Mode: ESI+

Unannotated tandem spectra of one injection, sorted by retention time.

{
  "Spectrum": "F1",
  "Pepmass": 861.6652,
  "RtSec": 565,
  "mz": [861.6651,859.6394,859.5832,779.0157,101.0951,858.5744,115.0789,108.0852,808.5281,859.1525,699.4876,859.0917,289.2372,309.2734,593.8114,698.3356,778.0173,297.1513],
  "intensity": [100.0,8.7,7.4,6.3,6.1,5.8,5.4,5.2,5.1,5.1,4.8,4.8,4.4,4.3,4.2,4.2,4.0,3.9]
}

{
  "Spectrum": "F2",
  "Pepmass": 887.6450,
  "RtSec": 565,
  "mz": [887.6462,885.6421,884.1104,883.5694,647.1301,829.5347,335.0735,884.5817,431.2261,884.6677,307.1143,802.9791,771.0209,801.0394,111.0780,765.8453,807.0521,256.9863],
  "intensity": [100.0,20.0,8.3,8.0,5.4,5.3,5.1,5.1,5.0,4.8,4.6,4.6,4.5,4.5,4.3,4.3,4.3,4.2]
}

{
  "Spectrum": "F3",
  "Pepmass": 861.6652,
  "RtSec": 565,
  "mz": [861.6627,859.5928,859.6517,192.9045,860.0827,857.6115,165.0951,691.4680,283.2458,859.1049,680.9006,858.5446,178.9996,87.0438,349.2362,750.5153,780.5012,469.9074],
  "intensity": [100.0,9.8,9.8,5.6,5.1,4.7,4.5,4.3,4.2,3.8,3.6,3.5,3.3,3.2,3.2,3.2,3.2,3.1]
}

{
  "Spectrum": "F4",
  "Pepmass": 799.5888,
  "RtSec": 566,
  "mz": [799.5898,795.6333,576.0280,307.2491,790.5120,133.0886,157.1158,797.6027,117.0901,194.9099,173.0777,760.7620,715.9813,796.2971,796.5692,283.2692,309.2717,364.2485],
  "intensity": [100.0,7.0,5.2,4.9,4.9,4.6,4.6,4.6,4.3,4.3,4.1,4.1,3.8,3.8,3.6,3.5,3.5,3.5]
}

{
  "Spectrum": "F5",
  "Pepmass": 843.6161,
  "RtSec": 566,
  "mz": [843.6168,841.6036,841.0780,839.7021,217.1075,840.3198,760.5021,309.2795,790.1699,771.5138,299.2570,336.9847,336.7692,787.4313,840.5916,173.1219,839.6292,200.1385],
  "intensity": [100.0,9.4,3.3,3.1,2.9,2.7,2.5,2.4,2.2,2.1,2.0,1.9,1.8,1.8,1.8,1.8,1.8,1.7]
}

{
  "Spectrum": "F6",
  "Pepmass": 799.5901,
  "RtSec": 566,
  "mz": [799.5876,795.5137,797.6241,746.1294,796.4534,798.0182,215.1270,715.4761,309.2761,442.7987,795.6410,662.7747,191.0267,478.8752,656.9304,513.0811,797.0401,173.0771],
  "intensity": [100.0,4.2,4.2,3.3,3.1,3.1,2.8,2.8,2.8,2.8,2.8,2.7,2.6,2.6,2.5,2.5,2.4,2.2]
}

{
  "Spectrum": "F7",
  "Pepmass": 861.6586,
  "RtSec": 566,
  "mz": [861.6621,859.5602,859.6181,857.6484,858.0677,99.0792,858.6274,859.0856,860.0557,859.1805,190.9032,480.7275,764.5115,332.1622,859.7017,741.1533,343.9704,766.4647],
  "intensity": [100.0,10.4,8.6,8.2,7.6,5.9,5.6,5.3,5.3,4.8,4.7,4.7,4.6,4.4,4.4,4.3,4.2,4.2]
}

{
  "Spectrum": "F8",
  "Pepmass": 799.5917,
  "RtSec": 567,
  "mz": [799.5891,797.5942,797.6241,795.5745,796.5648,795.6420,796.5048,151.1513,515.2934,309.2715,350.7801,652.9468,215.1328,777.4726,329.1791,443.3535,635.4523,279.1979],
  "intensity": [100.0,5.7,4.7,4.2,3.0,2.7,2.2,2.1,2.1,2.1,2.0,2.0,2.0,2.0,1.8,1.8,1.8,1.8]
}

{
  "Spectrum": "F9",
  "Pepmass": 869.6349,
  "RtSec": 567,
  "mz": [869.6298,867.6489,867.5448,661.4976,867.0674,866.4684,866.5699,228.2068,865.5496,866.1027,817.5057,205.0397,279.2068,786.5154,320.7972,788.0242,861.9335,808.0499],
  "intensity": [100.0,19.4,10.4,7.3,7.3,7.1,6.8,6.5,6.5,5.9,5.8,5.6,5.6,5.6,5.4,5.4,5.4,5.3]
}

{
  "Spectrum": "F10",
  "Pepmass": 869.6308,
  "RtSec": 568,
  "mz": [869.6343,867.6362,311.2936,420.2633,785.5451,472.9078,783.8386,447.2810,255.2421,834.0900,867.0775,191.0001,311.2752,786.5590,866.0951,867.5394,270.1701,117.0874],
  "intensity": [100.0,21.2,8.3,8.1,8.1,7.9,7.9,7.5,7.3,7.3,7.3,6.7,6.7,6.4,6.4,6.4,6.2,6.0]
}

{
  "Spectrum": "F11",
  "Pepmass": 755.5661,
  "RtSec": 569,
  "mz": [755.5632,753.5223,751.5087,752.5086,525.8605,697.1279,752.0151,471.3023,233.1702,719.3683,753.5895,517.7493,101.0405,127.0783,210.8928,115.0737,194.2050,108.0900],
  "intensity": [100.0,5.1,3.8,3.7,3.2,3.0,3.0,2.8,2.5,2.5,2.5,2.4,2.3,2.3,2.3,2.2,2.2,2.1]
}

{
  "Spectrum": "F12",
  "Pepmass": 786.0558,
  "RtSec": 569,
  "mz": [786.0546,782.5339,784.5353,782.5833,115.0732,783.2928,782.8218,783.0685,782.9969,783.5287,283.2696,447.0579,387.0761,699.9711,307.2659,783.5820,784.0599,343.3306],
  "intensity": [100.0,15.0,12.9,11.9,11.5,11.2,9.1,9.1,8.9,8.9,8.7,8.4,8.2,8.2,7.7,7.7,7.7,7.5]
}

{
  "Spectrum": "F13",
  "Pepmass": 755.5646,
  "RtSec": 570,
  "mz": [755.5673,753.2823,754.0148,87.0451,670.9483,261.2564,753.0359,753.5157,321.2484,207.1214,81.0305,171.1343,409.4095,583.8980,753.6230,226.1664,291.1232,442.9142],
  "intensity": [100.0,5.0,4.9,4.4,3.7,3.4,3.4,3.4,3.2,2.9,2.8,2.8,2.8,2.8,2.8,2.7,2.7,2.7]
}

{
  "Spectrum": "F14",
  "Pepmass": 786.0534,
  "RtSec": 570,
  "mz": [786.0545,782.5333,783.5649,782.5809,783.6063,784.5321,782.7809,117.0879,784.1860,783.6846,783.0419,782.3804,173.1626,185.1353,781.2142,781.7674,97.0639,395.3645],
  "intensity": [100.0,15.4,13.4,13.0,13.0,10.8,9.3,8.4,8.4,7.5,7.3,6.2,5.9,5.9,5.3,5.3,5.1,5.1]
}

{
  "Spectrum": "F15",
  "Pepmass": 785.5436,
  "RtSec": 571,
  "mz": [785.5482,782.5688,781.5696,783.5745,782.0226,783.0758,85.0996,783.0212,764.5158,357.8932,157.1061,745.7505,781.5169,214.1592,773.0480,723.9934,103.0772,116.0736],
  "intensity": [100.0,37.6,31.7,17.6,10.6,9.4,8.8,8.6,8.4,7.8,7.6,7.6,7.6,7.4,7.4,7.2,6.5,6.5]
}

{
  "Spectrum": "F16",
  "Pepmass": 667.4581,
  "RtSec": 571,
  "mz": [667.4558,664.4482,115.0749,665.5070,548.3508,665.4417,303.1811,361.2424,419.1638,663.9127,173.0825,225.1519,265.9745,664.9834,175.1340,235.1176,195.1041,274.1684],
  "intensity": [100.0,14.7,12.8,11.7,10.6,10.6,10.0,9.7,9.4,9.4,9.2,9.2,9.2,9.2,8.3,8.1,7.8,7.8]
}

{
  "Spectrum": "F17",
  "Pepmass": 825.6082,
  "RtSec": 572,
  "mz": [825.6053,823.6371,311.2836,505.3452,744.0373,823.0618,307.0479,345.1263,806.2264,569.3604,821.5443,211.1632,742.5400,797.1201,206.1370,743.0165,771.1932,543.3420],
  "intensity": [100.0,16.7,9.4,7.7,7.1,6.7,6.5,6.5,6.5,6.3,6.3,6.1,5.9,5.9,5.7,5.7,5.7,5.4]
}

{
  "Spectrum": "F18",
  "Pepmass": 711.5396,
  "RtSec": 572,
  "mz": [711.5400,709.4504,401.2408,259.8485,708.4930,708.4388,701.5057,709.5306,249.0271,393.2293,329.1920,98.0673,678.4344,191.0162,257.2498,419.2946,542.0421,178.9054],
  "intensity": [100.0,9.3,9.1,8.3,8.1,6.4,6.2,6.2,6.0,6.0,5.6,5.4,5.4,5.0,5.0,5.0,5.0,4.8]
}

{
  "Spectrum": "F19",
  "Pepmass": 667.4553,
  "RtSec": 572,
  "mz": [667.4487,665.4719,664.4583,298.0974,309.1300,233.1789,166.1282,541.0948,81.0321,427.2731,664.9507,87.0450,101.0605,438.2256,496.2352,665.5474,313.2027,223.0970],
  "intensity": [100.0,33.8,24.7,13.1,12.7,12.4,11.3,10.5,10.2,10.2,10.2,9.8,9.8,9.8,9.8,9.8,9.5,9.1]
}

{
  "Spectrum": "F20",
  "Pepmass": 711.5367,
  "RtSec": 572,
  "mz": [711.5452,89.0621,708.4888,709.5611,195.1495,255.2787,602.9042,585.3889,189.1680,709.4858,653.3821,583.3062,708.9666,117.0915,147.1222,447.3203,283.2646,656.0699],
  "intensity": [100.0,17.4,15.9,14.6,12.8,11.6,11.3,11.0,10.4,10.4,9.4,9.1,9.1,8.8,8.8,8.8,8.5,8.5]
}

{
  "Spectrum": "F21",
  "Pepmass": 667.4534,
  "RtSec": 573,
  "mz": [667.4567,664.4583,156.1011,431.2337,98.1096,247.0979,522.0620,653.7979,664.5322,265.1025,310.8617,664.5832,176.1156,409.2830,217.0984,643.7004,665.4314,665.6744],
  "intensity": [100.0,16.8,9.7,8.1,7.2,7.2,7.2,6.8,6.8,6.4,6.4,6.4,6.2,6.2,6.0,6.0,6.0,6.0]
}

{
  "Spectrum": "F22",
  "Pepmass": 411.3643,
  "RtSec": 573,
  "mz": [411.3657,409.1832,111.1178,295.1624,409.2555,147.9607,135.1169,177.1550,211.1512,123.0204,145.0947,221.1502,85.1024,196.1204,215.1056,225.1661,250.9120,281.1166],
  "intensity": [100.0,8.2,6.6,6.2,5.3,5.1,4.8,4.2,4.2,4.0,4.0,4.0,3.8,3.8,3.8,3.8,3.7,3.7]
}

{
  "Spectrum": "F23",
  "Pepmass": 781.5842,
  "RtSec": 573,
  "mz": [781.5765,779.0450,777.5401,779.6046,780.0676,415.1039,779.5608,244.1656,554.8682,700.4952,779.7333,133.0935,195.1526,441.9713,501.2438,293.2207,316.1817,177.0153],
  "intensity": [100.0,20.3,12.7,10.7,9.2,8.9,8.9,8.4,8.4,8.4,8.2,7.9,7.9,7.4,7.4,7.2,7.2,6.9]
}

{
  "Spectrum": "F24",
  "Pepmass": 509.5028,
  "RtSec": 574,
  "mz": [509.5054,254.2486,282.2791,271.2754,299.3013,271.1525,341.1294,281.2996,281.2730,310.3022,344.1079,153.0903,203.0535,283.8958,80.0236,253.2491,507.3327,391.2463],
  "intensity": [100.0,38.3,38.0,19.2,15.3,12.3,12.3,12.0,11.7,10.7,9.7,9.4,9.1,9.1,8.4,8.4,8.1,7.8]
}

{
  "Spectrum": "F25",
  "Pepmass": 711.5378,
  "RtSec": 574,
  "mz": [711.5371,155.0682,707.4719,709.0103,709.4079,620.7043,709.5635,675.4035,336.2356,709.0612,311.2635,253.0608,419.2332,123.0406,492.0980,639.4639,171.1036,654.0941],
  "intensity": [100.0,10.8,10.6,10.0,9.4,7.4,6.8,6.1,5.9,5.9,5.7,5.5,5.5,5.3,5.1,5.1,4.9,4.9]
}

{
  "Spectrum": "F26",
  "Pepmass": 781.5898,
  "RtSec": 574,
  "mz": [779.5143,779.5898,331.2083,754.4701,616.4972,261.1468,175.1324,231.1093,469.0818,778.0378,553.3431,325.2162,745.5152,748.0328,247.8268,253.1058,283.2536,779.6404],
  "intensity": [100.0,87.7,73.7,66.7,63.2,57.9,52.7,50.9,50.9,50.9,49.1,47.4,47.4,47.4,45.6,45.6,45.6,45.6]
}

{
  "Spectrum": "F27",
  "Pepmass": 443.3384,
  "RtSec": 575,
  "mz": [443.3345,441.3114,107.9699,309.1514,183.0541,405.3192,441.3687,117.0882,441.1661,219.1742,441.2012,189.0461,305.1390,340.7750,125.0962,141.0112,441.2873,324.9864],
  "intensity": [100.0,11.2,10.9,9.7,8.8,7.9,7.6,7.4,7.4,6.8,6.8,6.2,6.2,6.2,5.9,5.9,5.6,5.0]
}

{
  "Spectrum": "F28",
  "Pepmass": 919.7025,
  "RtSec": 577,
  "mz": [919.7073,917.6768,916.5762,173.0739,812.2671,482.2550,834.5699,862.8777,916.6317,917.6295,705.8192,868.5587,451.9331,259.1019,612.4205,764.0369,836.5691,704.9310],
  "intensity": [100.0,13.3,10.9,8.5,7.0,6.6,6.1,6.1,6.1,6.1,5.9,5.9,5.5,5.2,5.2,5.0,4.8,4.6]
}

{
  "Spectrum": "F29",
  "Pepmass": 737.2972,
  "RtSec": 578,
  "mz": [569.3840,570.3825,735.4800,735.5594,457.2611,734.0389,587.3765,569.3311,734.7116,193.0865,553.3734,733.4811,733.9977,233.1733,458.2497,279.0844,338.9011,178.9020],
  "intensity": [100.0,34.3,29.3,25.1,18.3,15.0,13.1,11.9,11.6,10.1,10.1,10.1,10.1,9.8,9.5,8.6,8.6,8.3]
}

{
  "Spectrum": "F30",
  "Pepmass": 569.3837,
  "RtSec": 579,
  "mz": [569.3853,566.4055,566.9000,567.4212,566.5654,279.0973,310.3075,121.0641,197.9761,567.2828,152.0731,282.3233,391.2064,263.1291,93.0689,195.1724,278.1116,310.3329],
  "intensity": [100.0,75.9,28.6,14.0,11.4,10.5,10.5,10.2,10.2,10.2,9.8,9.2,8.9,8.6,8.3,8.3,7.9,7.6]
}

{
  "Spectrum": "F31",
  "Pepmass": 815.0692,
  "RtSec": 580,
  "mz": [815.0729,267.1192,812.5419,812.0728,158.0876,429.2801,360.2465,786.7128,265.1797,774.6938,646.3174,808.9849,732.9727,341.1557,349.1786,812.0259,269.1458,811.6154],
  "intensity": [100.0,16.0,15.7,10.9,10.4,10.4,10.1,10.1,8.9,8.9,8.3,8.3,8.0,7.4,7.1,7.1,6.8,6.8]
}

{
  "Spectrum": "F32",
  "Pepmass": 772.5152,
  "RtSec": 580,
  "mz": [772.5175,770.5439,769.5684,770.0641,351.2294,768.5302,641.4758,769.6401,770.9180,307.2726,625.1260,770.2043,157.1162,235.1564,551.3902,627.3632,769.5028,347.1550],
  "intensity": [100.0,54.5,39.2,25.4,21.1,19.1,18.2,18.2,18.2,17.7,17.7,17.2,16.7,16.7,16.7,16.3,16.3,15.8]
}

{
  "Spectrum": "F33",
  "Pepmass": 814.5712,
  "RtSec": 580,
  "mz": [814.5645,812.3829,223.0822,810.5677,813.0449,781.7742,208.1387,811.5789,138.1107,655.3443,603.8333,225.1827,643.2351,657.6216,768.5285,811.9609,85.1009,380.2677],
  "intensity": [100.0,20.5,18.3,16.9,15.8,14.4,14.0,13.7,13.3,13.3,13.0,12.2,12.2,12.2,12.2,11.9,11.2,10.8]
}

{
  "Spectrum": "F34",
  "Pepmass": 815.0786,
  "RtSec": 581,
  "mz": [815.0728,728.4852,812.5352,251.1510,811.5449,812.5938,811.5930,812.8048,499.8304,215.1393,671.4420,219.0963,271.8787,599.4437,680.9293,149.0618,349.1710,613.4387],
  "intensity": [100.0,35.2,26.6,16.1,10.2,10.2,9.6,9.6,9.4,8.9,8.6,8.3,8.3,8.3,8.3,7.8,7.6,7.3]
}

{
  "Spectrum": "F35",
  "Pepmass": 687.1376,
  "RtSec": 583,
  "mz": [687.1356,685.5504,684.4666,683.9772,685.4568,685.4374,684.9730,683.4711,311.2859,526.9559,685.1657,125.0469,90.9803,208.9223,454.1227,229.1454,330.2017,641.8952],
  "intensity": [100.0,77.3,59.3,48.5,47.5,35.4,33.9,23.6,12.1,11.2,10.9,10.6,10.2,9.3,9.3,9.0,9.0,8.7]
}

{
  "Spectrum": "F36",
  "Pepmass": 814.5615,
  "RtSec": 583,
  "mz": [814.5670,812.5770,811.6014,811.0463,474.3102,770.3507,211.0555,726.4667,673.1617,118.0916,233.1732,680.8117,308.2745,812.0803,359.2238,382.7143,409.4023,793.4302],
  "intensity": [100.0,18.3,15.6,7.6,7.2,7.2,6.7,6.7,6.5,6.3,6.3,6.3,5.9,5.9,5.7,5.7,5.7,5.7]
}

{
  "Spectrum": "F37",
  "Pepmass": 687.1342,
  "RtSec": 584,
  "mz": [687.1316,684.4705,685.5562,683.9883,684.9759,685.4696,685.5111,89.0584,459.3183,683.4697,241.2571,658.6835,186.2156,247.8180,545.3732,483.2126,171.1324,309.2833],
  "intensity": [100.0,54.9,41.1,34.3,32.9,21.1,17.8,12.2,11.3,10.8,9.6,8.9,8.7,8.5,8.0,7.7,7.3,7.3]
}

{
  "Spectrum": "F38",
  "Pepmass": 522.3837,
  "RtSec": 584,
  "mz": [522.3795,209.0800,125.1087,311.2886,477.4736,520.4022,264.2091,351.1725,462.3597,101.0596,170.0702,499.9823,419.3938,440.2769,283.1422,491.3174,463.2336,506.5421],
  "intensity": [100.0,11.7,10.7,9.7,9.7,9.1,8.7,8.4,8.1,7.8,7.8,7.8,7.4,7.4,6.8,6.8,6.5,6.5]
}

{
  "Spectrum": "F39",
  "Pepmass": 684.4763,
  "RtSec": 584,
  "mz": [684.4682,682.4669,642.9727,186.1232,682.0179,681.4664,146.1148,358.1962,228.8255,681.6513,515.1970,283.2667,383.1990,251.1207,295.1563,99.0774,179.0800,208.0679],
  "intensity": [100.0,38.9,38.4,33.7,29.6,26.2,24.4,22.7,21.5,19.8,19.2,18.6,18.6,18.0,17.4,16.9,16.9,16.9]
}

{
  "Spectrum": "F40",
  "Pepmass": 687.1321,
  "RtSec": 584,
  "mz": [687.1338,684.9575,685.4589,685.5626,683.4791,684.4592,683.9861,685.5158,685.1199,401.2304,115.0756,239.1191,685.3408,523.3637,677.4459,215.1504,309.2757,679.4185],
  "intensity": [100.0,38.6,34.3,33.2,32.0,21.0,19.5,13.0,8.2,7.9,7.8,6.9,6.6,6.2,5.9,5.8,5.8,5.8]
}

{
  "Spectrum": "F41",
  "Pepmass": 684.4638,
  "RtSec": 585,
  "mz": [684.4723,682.4750,283.2628,677.6832,615.5661,380.7478,185.1127,344.8966,674.9240,681.5142,123.0457,502.1998,127.1468,349.9371,505.3442,195.8008,589.0060,646.9772],
  "intensity": [100.0,51.6,42.8,40.3,32.3,29.8,28.2,25.8,25.8,25.8,25.0,25.0,24.2,24.2,24.2,23.4,22.6,22.6]
}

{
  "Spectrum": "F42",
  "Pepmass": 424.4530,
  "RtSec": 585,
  "mz": [424.4512,200.2090,123.0390,200.9774,290.0008,177.1251,203.1813,422.1950,167.1061,201.2036,221.1281,155.0878,176.1625,400.9579,214.2570,123.0774,295.1500,222.9982],
  "intensity": [100.0,8.5,7.4,6.7,6.5,5.9,5.6,5.2,4.6,4.5,4.3,4.1,4.1,4.1,3.9,3.7,3.7,3.3]
}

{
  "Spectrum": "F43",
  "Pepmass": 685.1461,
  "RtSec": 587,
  "mz": [683.4738,682.4681,175.1364,96.0881,563.2354,681.4730,613.6677,80.9507,679.4727,103.0797,585.7886,622.4421,193.0594,581.2291,267.1780,603.4050,622.9384,681.6809],
  "intensity": [100.0,59.8,37.7,35.2,35.2,32.8,32.0,31.1,31.1,27.9,27.9,27.0,25.4,25.4,24.6,23.8,23.8,23.0]
}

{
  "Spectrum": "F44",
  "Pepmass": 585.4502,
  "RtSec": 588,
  "mz": [585.4503,217.1030,583.3427,210.8944,267.1129,583.3976,331.0392,181.0805,207.2057,265.9397,442.8607,89.0597,267.1576,558.0254,357.3462,583.8635,271.0404,364.9379],
  "intensity": [100.0,11.8,7.5,6.7,6.7,6.7,6.3,6.0,6.0,6.0,6.0,5.6,5.6,5.6,5.2,5.2,5.0,5.0]
}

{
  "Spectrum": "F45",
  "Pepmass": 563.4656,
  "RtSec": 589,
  "mz": [209.1161,237.1134,507.4074,293.1747,563.4702,219.1006,508.4083,210.1179,192.1119,310.3022,294.1841,83.0482,191.1033,560.5146,181.1210,238.1164,379.1731,93.0680],
  "intensity": [100.0,69.7,39.3,26.2,25.0,19.9,18.7,15.3,11.9,11.9,11.2,10.2,9.7,9.7,9.2,9.0,8.0,7.8]
}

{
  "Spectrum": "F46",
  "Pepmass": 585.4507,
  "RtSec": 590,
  "mz": [585.4484,190.8966,123.0421,583.2912,307.1447,253.1061,109.0389,129.9847,308.1304,267.1607,283.1045,404.2028,569.3279,243.1397,147.0774,199.1479,226.2110,583.3850],
  "intensity": [100.0,8.9,8.0,6.6,5.8,5.5,4.7,4.7,4.5,4.4,4.4,4.4,4.4,4.2,4.1,3.9,3.7,3.7]
}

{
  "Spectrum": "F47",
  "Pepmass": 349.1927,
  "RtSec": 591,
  "mz": [331.1841,347.2124,347.1790,291.1218,332.1957,347.0599,89.0608,158.0961,132.9767,123.1141,203.0644,333.2279,203.9986,347.1327,291.1879],
  "intensity": [100.0,100.0,93.4,68.9,68.9,57.8,53.3,53.3,51.1,48.9,44.5,44.5,42.2,42.2,37.8]
}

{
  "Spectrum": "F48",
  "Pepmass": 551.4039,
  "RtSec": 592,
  "mz": [551.4028,137.0567,549.3820,346.2629,548.8025,549.3232,546.0252,89.9917,133.9717,161.0294,207.0934,497.3174,353.1754,197.0658,357.7783,548.5994,132.0916,307.1376],
  "intensity": [100.0,15.1,14.3,13.4,11.7,11.7,10.8,10.4,10.4,10.4,10.0,9.5,9.1,8.7,8.7,8.2,7.8,7.8]
}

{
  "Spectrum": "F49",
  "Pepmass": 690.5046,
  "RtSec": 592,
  "mz": [687.1345,687.4687,686.7997,690.4955,687.7957,688.1345,688.9791,320.8081,688.0395,233.1684,688.2444,173.0166,519.2315,648.1131,303.2363,343.0205,686.3273,387.1394],
  "intensity": [100.0,73.9,43.2,31.2,29.9,10.8,6.3,5.4,5.0,4.9,4.8,4.7,4.4,4.4,4.2,4.2,4.2,4.0]
}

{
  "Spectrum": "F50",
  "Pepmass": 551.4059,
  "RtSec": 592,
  "mz": [551.3986,115.0742,549.2393,531.0446,291.1214,203.0540,307.1416,287.1566,549.3417,549.2877,240.1091,470.8467,548.0543,321.2205,257.0025,281.1615,537.9056,548.0859],
  "intensity": [100.0,6.1,5.8,5.1,5.0,4.7,4.7,4.6,4.6,4.4,4.1,4.1,4.1,4.0,3.8,3.8,3.8,3.7]
}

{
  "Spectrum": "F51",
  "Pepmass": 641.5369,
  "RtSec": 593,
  "mz": [641.5352,639.4570,639.9583,639.4017,532.1908,638.4526,638.9697,637.6921,89.0564,172.1061,173.0063,371.1517,382.2097,301.1754,638.9169,376.2059,638.6667,210.0883],
  "intensity": [100.0,17.4,9.8,9.5,7.1,6.2,6.2,6.0,5.8,5.6,5.4,5.4,5.2,5.0,5.0,4.4,4.4,4.2]
}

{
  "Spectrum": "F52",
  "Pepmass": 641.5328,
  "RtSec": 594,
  "mz": [641.5324,639.4583,638.9460,638.7700,598.9961,219.8083,609.9342,639.9700,638.4478,182.2055,243.1263,237.1139,216.1364,263.1241,181.0443,319.1460,100.0491,265.1665],
  "intensity": [100.0,20.9,11.7,10.2,7.9,7.5,7.0,6.2,5.8,5.6,5.6,5.1,4.9,4.9,4.7,4.7,4.5,4.5]
}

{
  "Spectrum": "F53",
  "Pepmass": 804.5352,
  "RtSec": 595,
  "mz": [804.5357,800.5594,801.6451,801.5442,802.5270,802.4985,802.9955,573.5257,719.3123,666.4193,801.0361,801.5917,681.4698,721.9598,695.2138,737.4942,802.6129,645.4587],
  "intensity": [100.0,28.0,21.8,19.4,13.8,13.5,13.5,12.8,11.4,10.7,10.7,10.4,10.0,10.0,9.7,9.3,9.3,9.0]
}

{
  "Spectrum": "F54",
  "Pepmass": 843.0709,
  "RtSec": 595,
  "mz": [840.0735,839.5568,843.0607,840.5576,841.1033,283.2650,656.9074,309.1293,839.0588,223.0907,670.4490,840.3344,841.5572,309.2108,221.1234,808.7264,253.1647,693.3038],
  "intensity": [100.0,67.7,59.0,57.4,40.5,32.8,30.8,29.7,27.2,26.1,24.1,21.5,19.0,17.4,16.9,16.9,16.4,15.9]
}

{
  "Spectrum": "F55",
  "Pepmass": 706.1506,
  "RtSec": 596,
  "mz": [706.1507,704.4948,703.4944,496.3368,648.7938,681.4670,703.0508,612.4111,149.0271,331.2181,247.8258,186.1210,702.5509,207.1428,703.5835,310.2828,619.3983,641.3123],
  "intensity": [100.0,25.4,20.4,14.8,14.5,12.7,11.5,10.7,10.4,10.4,10.1,9.8,9.5,9.2,8.9,8.6,8.6,8.6]
}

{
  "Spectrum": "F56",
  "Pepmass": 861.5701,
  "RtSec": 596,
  "mz": [861.5745,309.2756,859.6030,269.1371,858.5822,312.3104,859.0562,782.5529,398.2781,283.2597,614.8252,305.0660,357.1545,791.9934,826.0786,847.3925,243.1735,661.9648],
  "intensity": [100.0,20.2,12.9,11.4,10.9,9.9,8.2,8.0,7.7,7.5,7.5,7.2,7.2,7.2,7.2,7.2,7.0,7.0]
}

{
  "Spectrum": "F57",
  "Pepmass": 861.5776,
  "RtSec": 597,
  "mz": [861.5692,859.0873,309.2754,858.5818,215.1413,783.0233,217.1075,859.4539,859.6273,780.5582,858.9092,735.5053,609.4724,190.9027,808.5083,839.6438,855.1051,858.1500],
  "intensity": [100.0,33.5,31.3,20.0,18.9,18.6,18.2,18.2,16.0,15.3,14.2,13.8,13.5,13.1,13.1,13.1,13.1,13.1]
}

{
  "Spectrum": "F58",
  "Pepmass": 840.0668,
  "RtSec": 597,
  "mz": [840.0618,837.5828,309.2831,837.0618,782.6503,221.9893,836.5685,837.1324,501.3187,835.4883,783.1313,837.9056,479.0223,836.5285,780.8701,673.9639,777.0021,749.5015],
  "intensity": [100.0,22.1,10.7,9.7,9.3,9.0,9.0,8.8,8.6,8.6,8.3,8.3,7.8,7.1,6.9,6.7,6.7,6.4]
}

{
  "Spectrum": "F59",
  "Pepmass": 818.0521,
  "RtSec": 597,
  "mz": [818.0471,309.2789,814.5436,816.0824,310.2808,816.5353,729.9744,603.3816,641.3442,816.4554,815.7154,267.1190,229.0156,578.7527,649.2508,686.4005,309.2018,815.6270],
  "intensity": [100.0,39.8,34.4,34.4,22.6,17.2,16.7,16.1,16.1,16.1,15.6,15.1,14.5,14.5,14.5,14.5,14.0,14.0]
}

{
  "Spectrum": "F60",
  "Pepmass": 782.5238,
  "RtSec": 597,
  "mz": [782.5228,779.0429,706.1553,697.9917,779.5665,283.2620,234.8242,252.1678,323.1668,448.3735,333.2282,309.2803,432.2838,607.8862,722.6128,777.3426,381.2458,551.2965],
  "intensity": [100.0,35.4,13.8,12.9,12.2,11.9,11.6,11.6,11.3,11.3,10.6,10.3,10.3,10.3,10.0,10.0,9.3,9.0]
}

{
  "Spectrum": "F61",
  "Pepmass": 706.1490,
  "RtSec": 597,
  "mz": [706.1495,704.5007,703.4811,702.9834,702.4778,115.9612,603.2786,684.3423,400.2604,505.3519,703.5673,108.0743,608.5587,322.7090,691.9829,481.1192,318.1689,355.2247],
  "intensity": [100.0,16.2,14.6,10.9,8.6,5.3,5.1,5.1,5.0,4.7,4.7,4.6,4.6,4.2,4.2,4.1,4.0,4.0]
}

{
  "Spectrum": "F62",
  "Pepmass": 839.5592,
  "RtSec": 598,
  "mz": [839.5638,309.2797,836.5517,173.0758,837.0840,837.2234,307.1179,782.5214,761.5236,375.1355,837.6130,233.1740,117.0887,460.1422,787.5261,837.5538,244.1670,749.6450],
  "intensity": [100.0,17.9,13.2,10.0,9.0,7.7,6.8,6.5,6.2,5.8,5.8,5.5,5.3,5.0,5.0,5.0,4.8,4.5]
}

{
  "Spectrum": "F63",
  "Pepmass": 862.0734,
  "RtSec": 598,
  "mz": [862.0702,859.5664,860.5405,293.1883,858.5246,783.5133,783.0207,859.0850,352.2315,804.5291,311.2910,782.5101,668.1478,817.0551,784.0292,857.8688,583.3530,828.5132],
  "intensity": [100.0,39.3,27.1,24.0,22.3,21.8,21.4,20.5,20.1,18.8,16.6,16.2,15.7,15.3,14.8,14.4,13.5,12.7]
}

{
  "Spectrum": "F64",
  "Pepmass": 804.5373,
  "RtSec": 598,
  "mz": [804.5375,309.2776,802.5481,801.0334,284.2640,800.5592,717.0019,801.6365,801.8492,760.5399,801.3120,223.0829,764.5157,415.1335,777.0347,753.2708,800.4628,411.2977],
  "intensity": [100.0,37.0,10.3,9.5,8.1,8.1,7.6,7.6,7.6,7.0,7.0,6.4,6.4,6.2,6.2,6.0,6.0,5.8]
}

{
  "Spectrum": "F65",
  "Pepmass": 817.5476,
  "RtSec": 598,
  "mz": [817.5479,739.0040,815.5477,310.2848,283.2620,782.0507,813.9890,814.0447,762.6077,815.0836,813.8974,309.2771,341.2684,781.5226,605.3919,698.4564,815.8782,696.4529],
  "intensity": [100.0,13.4,11.8,11.1,9.5,9.0,8.0,8.0,7.6,7.1,6.9,6.7,6.7,6.7,6.3,6.3,6.3,6.1]
}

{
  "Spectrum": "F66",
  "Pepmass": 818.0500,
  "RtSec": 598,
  "mz": [818.0469,816.5381,309.2745,815.5535,815.0561,816.0709,582.3582,603.7617,816.2232,814.6233,804.0247,782.5372,814.5426,95.0879,283.1946,371.1368,721.1609,117.0903],
  "intensity": [100.0,22.7,18.0,17.8,12.9,10.5,10.0,10.0,9.1,8.9,7.9,7.7,7.2,7.0,7.0,7.0,7.0,6.8]
}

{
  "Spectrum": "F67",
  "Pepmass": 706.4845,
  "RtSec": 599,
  "mz": [706.4836,703.4760,703.0721,617.3972,447.3071,293.1929,703.3535,704.4942,704.6382,703.2748,554.2872,244.1580,351.2347,367.1695,703.9887,241.0459,538.0493,176.1348],
  "intensity": [100.0,10.3,6.6,6.5,6.3,6.0,6.0,5.5,5.4,5.2,4.9,4.8,4.8,4.6,4.6,4.5,4.5,4.3]
}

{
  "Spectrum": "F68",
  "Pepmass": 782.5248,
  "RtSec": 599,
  "mz": [782.5306,309.2837,779.5469,778.4645,780.5158,611.3037,780.9976,604.4296,185.1133,467.2487,134.9850,423.1998,757.9662,779.0802,373.1837,773.6870,186.1298,194.1178],
  "intensity": [100.0,24.4,12.2,10.4,10.4,9.6,9.6,9.4,8.6,8.6,8.4,8.1,8.1,8.1,7.9,7.9,7.6,7.6]
}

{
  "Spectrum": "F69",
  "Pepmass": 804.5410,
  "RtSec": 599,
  "mz": [804.5379,309.2733,803.0240,801.5208,802.5422,671.9627,310.2942,801.0236,769.1619,800.5519,568.1858,801.0732,177.1150,304.7094,749.8627,786.7286,355.2969,459.1488],
  "intensity": [100.0,14.3,12.5,12.1,12.1,10.6,9.6,9.6,8.8,8.8,8.4,8.0,7.4,7.4,7.0,7.0,6.5,6.5]
}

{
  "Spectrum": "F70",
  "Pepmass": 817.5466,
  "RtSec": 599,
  "mz": [817.5488,815.5645,309.2798,815.5330,137.1055,814.5566,813.5117,815.0110,815.0689,661.9296,815.2054,783.5447,283.2539,521.0786,813.8800,813.5754,815.4120,736.4983],
  "intensity": [100.0,9.3,7.3,7.1,5.9,5.1,4.6,4.3,4.3,4.1,3.7,3.5,3.4,3.4,3.3,3.2,3.2,3.1]
}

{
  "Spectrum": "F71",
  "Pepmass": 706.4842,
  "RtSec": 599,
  "mz": [706.4858,703.4895,704.5646,667.9274,227.8051,124.0868,675.4805,286.8579,526.3494,210.1137,215.1509,267.1743,617.7942,305.2006,82.0731,610.0745,562.3593,696.5474],
  "intensity": [100.0,18.0,7.7,6.9,6.2,5.5,5.3,5.2,5.0,4.8,4.8,4.8,4.5,4.3,4.2,4.2,4.1,4.1]
}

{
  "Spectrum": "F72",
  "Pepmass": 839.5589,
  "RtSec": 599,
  "mz": [839.5641,761.0040,310.2787,761.5130,309.2789,837.5541,752.0106,775.5490,669.6541,381.3025,441.2077,760.4895,284.2625,775.0452,827.4965,837.0226,837.5007,372.7782],
  "intensity": [100.0,14.5,12.5,9.9,8.8,6.2,6.0,5.8,5.7,5.5,5.5,5.5,5.4,5.4,5.0,5.0,4.9,4.7]
}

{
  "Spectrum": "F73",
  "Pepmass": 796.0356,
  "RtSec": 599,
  "mz": [796.0363,309.2746,793.0528,283.2630,761.0211,793.5483,794.5068,792.3105,785.0405,179.1794,183.1328,535.2573,181.0849,397.3567,197.0735,357.1798,377.2318,716.9700],
  "intensity": [100.0,19.8,10.9,10.5,9.1,8.0,7.3,5.9,5.6,5.3,5.0,4.8,4.7,4.7,4.5,4.5,4.5,4.5]
}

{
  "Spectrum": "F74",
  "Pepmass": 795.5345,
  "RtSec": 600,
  "mz": [795.5322,792.0391,793.5636,793.0386,309.2752,310.2899,793.1454,793.3429,407.3069,529.2836,792.2482,349.2592,618.3900,792.9488,111.1084,474.6586,772.2353,776.7579],
  "intensity": [100.0,7.7,7.6,6.4,6.3,4.8,4.8,3.4,3.2,3.1,3.0,2.9,2.9,2.9,2.8,2.8,2.8,2.7]
}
